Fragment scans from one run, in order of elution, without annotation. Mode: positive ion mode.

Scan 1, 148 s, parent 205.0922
- Large, >20%: 183.077	205.091
- Medium, 5-20%: 161.066
- Small, <5%: 117.037	139.052	148.057	152.061	163.029	172.967	174.073	187.029	189.043

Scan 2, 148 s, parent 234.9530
- Large, >20%: 198.931	209.072	216.947	219.056	234.952
- Medium, 5-20%: 129.103	151.025	157.088	161.013	173.048	181.941	184.946	189.044	191.070	193.939	199.934	200.931	205.015	216.981	225.063	229.037	231.078
- Small, <5%: 156.083	218.965

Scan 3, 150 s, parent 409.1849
- Large, >20%: 407.187	409.184
- Medium, 5-20%: 173.150	187.910	335.159	336.804	349.186	388.900
- Small, <5%: 84.046	86.090	120.080	171.062	182.079	196.063	279.099	306.305	310.918	326.110	330.407	365.443	368.883	372.903	382.850	389.900	394.937	397.904	398.882	407.681

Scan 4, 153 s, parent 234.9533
- Large, >20%: 207.057	219.055	234.952
- Medium, 5-20%: 97.992	128.967	137.015	149.017	167.025	171.036	183.933	188.966	189.042	198.045	198.931	199.092	199.116	209.072	210.955	211.962	216.941	219.021	219.999	225.020
- Small, <5%: 175.957	223.075

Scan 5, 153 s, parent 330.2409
- Large, >20%: 171.150	199.147	213.160	258.895	294.922	312.932
- Medium, 5-20%: 111.049	120.081	173.127	185.164	189.005	199.201	200.153	210.084	213.198	217.165	231.168	240.886	249.913	265.120	276.898	276.933	284.149	295.924	298.014	307.915	308.907	321.114

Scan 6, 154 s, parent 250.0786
- Large, >20%: 193.065	250.077
- Medium, 5-20%: 85.027	110.015	115.038	119.023	133.051	170.993	172.053	176.034	177.008	179.019	182.996	184.056	189.012	191.078	199.929	201.018	203.912	214.919	221.927	232.928	234.952	237.024	239.941	240.937
- Small, <5%: 143.003	204.931

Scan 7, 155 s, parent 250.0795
- Large, >20%: 107.051	250.079
- Medium, 5-20%: 97.031	115.039	133.051	152.055	157.003	176.975	191.944	193.065	195.908	197.947	198.162	202.949	204.939	205.059	207.109	210.064	214.070	214.902	220.014	221.084	230.941	232.927	233.071	234.946	237.025	240.936

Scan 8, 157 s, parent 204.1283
- Large, >20%: 86.095	158.117	184.970
- Medium, 5-20%: 90.053	120.083	129.105	132.103	159.121	163.004	167.047	174.988	177.944	186.109	187.936
- Small, <5%: 84.082	185.974	186.976

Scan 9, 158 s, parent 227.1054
- Large, >20%: 163.004	167.160	184.971	187.935	203.770	204.946	210.945	219.050	224.079

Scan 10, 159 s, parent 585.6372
- Large, >20%: 585.634
- Medium, 5-20%: 129.103	253.093	523.273	550.618	579.642	579.971
- Small, <5%: 102.055	110.075	159.116	161.058	181.112	186.125	217.080	229.121	315.208	334.158	342.216	343.204	440.207	458.220	480.223	481.739	508.514	520.835	567.807	580.629	583.317

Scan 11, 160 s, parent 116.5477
- Large, >20%: 96.031	100.027	104.993	114.045

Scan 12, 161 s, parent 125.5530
- Large, >20%: 84.959	88.973	102.969	106.964	106.983	107.000	107.950	114.044	115.007

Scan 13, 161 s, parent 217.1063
- Large, >20%: 217.106
- Small, <5%: 129.010	137.042	139.133	142.971	151.027	157.077	157.085	162.989	169.040	173.930	180.952	186.779	187.134	188.147	191.943	194.153	200.929	208.983	209.076

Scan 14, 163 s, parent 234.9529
- Large, >20%: 154.956	198.930	216.936	219.053	234.952
- Medium, 5-20%: 163.032	164.015	168.116	173.048	174.085	175.009	180.922	181.032	186.091	186.918	189.047	191.057	192.987	193.948	202.931	206.028	207.048	209.067	217.935	219.014	220.005	225.093	233.114

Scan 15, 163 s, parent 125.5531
- Large, >20%: 99.000	99.026	105.039	106.998	108.042	115.966	117.040
- Medium, 5-20%: 84.957

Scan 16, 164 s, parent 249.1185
- Large, >20%: 249.117
- Medium, 5-20%: 157.929	161.063	174.927	194.908	197.089	213.108	227.103	230.929	231.026	232.929	233.922	247.116
- Small, <5%: 165.028	176.937	190.058	191.941	194.061	194.942	204.996	205.084	211.115	221.066	226.960	230.179	232.056	232.972	233.071

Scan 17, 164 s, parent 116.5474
- Large, >20%: 98.993	105.037	114.045
- Medium, 5-20%: 99.047

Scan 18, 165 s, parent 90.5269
- Large, >20%: 80.072	88.024
- Medium, 5-20%: 79.018

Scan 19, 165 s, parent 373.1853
- Large, >20%: 157.084	239.090
- Medium, 5-20%: 86.096	114.093	132.105	193.060	200.121	207.152	215.141	219.105	243.135	257.101	264.842	276.938	277.093	289.122	293.869	303.137	310.062	325.104	327.127	335.129	349.148	353.205	353.992	361.061	367.227	371.128

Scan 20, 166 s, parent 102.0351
- Large, >20%: 84.961	88.025	91.028	97.030
- Medium, 5-20%: 79.019	100.031

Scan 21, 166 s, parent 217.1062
- Large, >20%: 217.105
- Medium, 5-20%: 157.087	209.068
- Small, <5%: 105.032	111.043	115.007	116.979	158.083	175.038	189.038	205.766	206.029	207.059

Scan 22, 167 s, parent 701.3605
- Large, >20%: 701.355
- Small, <5%: 233.133	254.116	259.072	354.325	359.163	363.375	369.037	425.790	433.817	436.888	448.786	463.042	468.823	485.286	492.825	522.145	534.250	558.776	578.905	601.740	607.330	618.513	627.004	639.573	660.563	699.066	699.571

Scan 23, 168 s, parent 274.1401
- Large, >20%: 198.927	233.885	234.953	252.960	257.966	274.137
- Medium, 5-20%: 100.084	134.092	168.134	181.039	182.987	187.911	193.060	197.010	211.046	215.027	215.127	217.014	234.916	236.942	237.952	241.098	252.987	253.108	256.900	268.946	271.133	272.156

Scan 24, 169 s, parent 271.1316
- Large, >20%: 129.096	151.146	157.082	161.061	180.930	190.045	212.920	215.016	216.951	222.926	224.939	229.025	233.072	234.951	243.054	249.131	252.116	252.962	253.964	255.040	255.061	257.964	263.026
- Medium, 5-20%: 172.035	189.042	209.072	240.110	251.085

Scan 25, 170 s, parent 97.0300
- Large, >20%: 78.999

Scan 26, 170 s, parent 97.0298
- Large, >20%: 78.970	97.032
- Medium, 5-20%: 92.651

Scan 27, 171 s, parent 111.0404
- Large, >20%: 79.017	88.022	97.027	100.034	103.024
- Medium, 5-20%: 99.025

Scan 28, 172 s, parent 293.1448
- Large, >20%: 293.143
- Medium, 5-20%: 157.084	233.069	240.113	271.129
- Small, <5%: 88.040	102.090	139.077	144.078	148.056	158.105	161.064	177.109	183.079	189.041	205.092	207.057	212.924	218.097	224.898	227.094	249.118	251.082	260.917	261.919	270.954	273.067	277.095

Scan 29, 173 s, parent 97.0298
- Large, >20%: 79.003

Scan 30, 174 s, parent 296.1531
- Large, >20%: 296.156
- Medium, 5-20%: 89.061	137.066	143.092	144.078	151.039	181.026	183.102	186.076	195.029	207.051	216.967	219.067	225.913	229.110	232.921	233.015	245.151	245.173	250.123	250.940	252.095	254.054	276.933	277.082	294.150	294.212	294.272

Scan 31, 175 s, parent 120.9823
- Large, >20%: 84.960	102.971	120.982
- Medium, 5-20%: 88.022	102.015

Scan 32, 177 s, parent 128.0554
- Large, >20%: 78.996	84.958	96.033	99.004	105.034	114.041	115.015	117.093	126.053

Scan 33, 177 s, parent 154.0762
- Large, >20%: 133.983	154.073
- Medium, 5-20%: 106.962	108.002	114.041	131.056	134.057	134.941	137.095	142.989
- Small, <5%: 133.049

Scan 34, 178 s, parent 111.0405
- Large, >20%: 88.024	95.112	97.031	98.032	100.032	109.040
- Medium, 5-20%: 99.012

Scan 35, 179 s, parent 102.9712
- Large, >20%: 84.960	88.023
- Medium, 5-20%: 79.017	90.019	100.029

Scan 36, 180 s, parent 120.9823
- Large, >20%: 79.018	84.960	88.024	97.027	102.970	120.982
- Medium, 5-20%: 103.081	118.037
- Small, <5%: 87.111	102.013	104.009

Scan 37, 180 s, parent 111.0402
- Large, >20%: 79.017	79.043	89.025	97.030	100.034	109.037
- Medium, 5-20%: 99.893	109.069

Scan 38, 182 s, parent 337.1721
- Large, >20%: 337.170
- Medium, 5-20%: 189.045	233.073	240.081	277.087	315.104	315.157
- Small, <5%: 133.085	154.073	161.053	166.092	177.114	179.904	196.087	218.104	222.070	227.106	232.029	249.115	253.092	262.127	281.896	294.928	298.120	303.111	307.166	321.125	329.195

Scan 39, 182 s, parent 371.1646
- Large, >20%: 348.160	348.659	349.168
- Medium, 5-20%: 194.911	207.056	208.058	210.017	219.089	223.067	225.066	233.068	239.105	240.119	266.259	267.091	275.014	276.853	294.073	297.828	303.133	304.133	326.119	334.079	337.091	337.157	353.948	354.884	369.290

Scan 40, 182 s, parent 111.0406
- Large, >20%: 79.023	88.030	97.030

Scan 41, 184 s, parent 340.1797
- Large, >20%: 87.053	133.085	215.897	227.026	232.137	234.897	238.187	246.073	266.869	269.909	275.010	293.101	297.108	301.078	303.894	304.918	306.901	307.897	311.037	311.948	315.881	316.156	319.081	320.890	322.886	338.114	338.172	340.181

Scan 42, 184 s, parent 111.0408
- Large, >20%: 74.977	97.027	97.990	99.016	100.031	100.118
- Medium, 5-20%: 95.993	100.004

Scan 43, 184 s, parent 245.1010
- Large, >20%: 245.103
- Medium, 5-20%: 121.029	154.074	178.047	187.914	198.180	223.921	229.044	232.029	234.014
- Small, <5%: 187.117

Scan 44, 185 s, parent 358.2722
- Large, >20%: 89.061	133.088	174.072	183.076	189.047	199.176	227.178	227.901	232.125	233.075	250.155	251.077	262.921	268.090	275.950	277.093	281.886	283.172	295.110	299.888	320.096	326.888	328.171	331.219	337.173	351.223	352.988	356.244

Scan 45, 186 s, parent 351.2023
- Large, >20%: 89.060	133.086	166.089	175.097	177.111	221.136	274.986	283.171	303.893	310.901	327.206	349.172
- Medium, 5-20%: 144.076	195.147	210.116	238.131	249.142	255.044	265.165	274.895	277.164	299.905	310.093	311.102	326.984	328.101	334.018	349.219

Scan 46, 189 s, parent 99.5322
- Large, >20%: 79.018	88.025	97.029
- Medium, 5-20%: 97.101

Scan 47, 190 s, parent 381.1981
- Large, >20%: 381.195
- Medium, 5-20%: 89.059	218.101	240.114	277.096	373.210
- Small, <5%: 133.088	174.074	177.109	196.088	225.067	227.112	232.135	232.922	233.073	234.078	251.079	262.124	262.237	281.094	284.858	309.190	318.912	359.178	359.685	360.190	364.910	365.149

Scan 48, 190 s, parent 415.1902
- Large, >20%: 392.188
- Medium, 5-20%: 189.041	207.058	233.037	233.071	251.078	277.097	295.105	326.150	332.859	350.875	359.185	368.873	374.115	381.199	382.195	383.206	392.689	393.192	396.882	413.224
- Small, <5%: 203.918	273.870	350.143	360.856	365.663	370.175	409.166

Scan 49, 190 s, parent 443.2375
- Large, >20%: 136.081	441.225	443.233
- Medium, 5-20%: 89.059	107.070	133.089	181.057	197.112	261.057	280.938	283.144	305.335	311.134	312.698	327.110	332.855	341.247	358.819	363.449	368.840	378.142	398.145	400.162	411.266	422.117	426.830	430.737	440.727

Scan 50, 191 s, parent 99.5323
- Large, >20%: 79.018	88.026	97.028

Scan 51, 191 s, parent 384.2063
- Large, >20%: 384.206
- Medium, 5-20%: 146.057	157.083	166.087	281.117	286.188	287.145	288.968	297.909	298.340	299.898	305.846	313.911	320.880	324.101	328.121	350.853	360.197	367.082	369.165	375.879	382.198
- Small, <5%: 203.915	295.677	312.153	328.040	340.978	368.867

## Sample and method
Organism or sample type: Homo sapiens
Acquired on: maXis
Material: facial skin swab
Method: C18 reverse phase, ESI positive, maXis
Extract: ethanol-water 1:1
Clinical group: healthy
Study: Shiseido skin samples
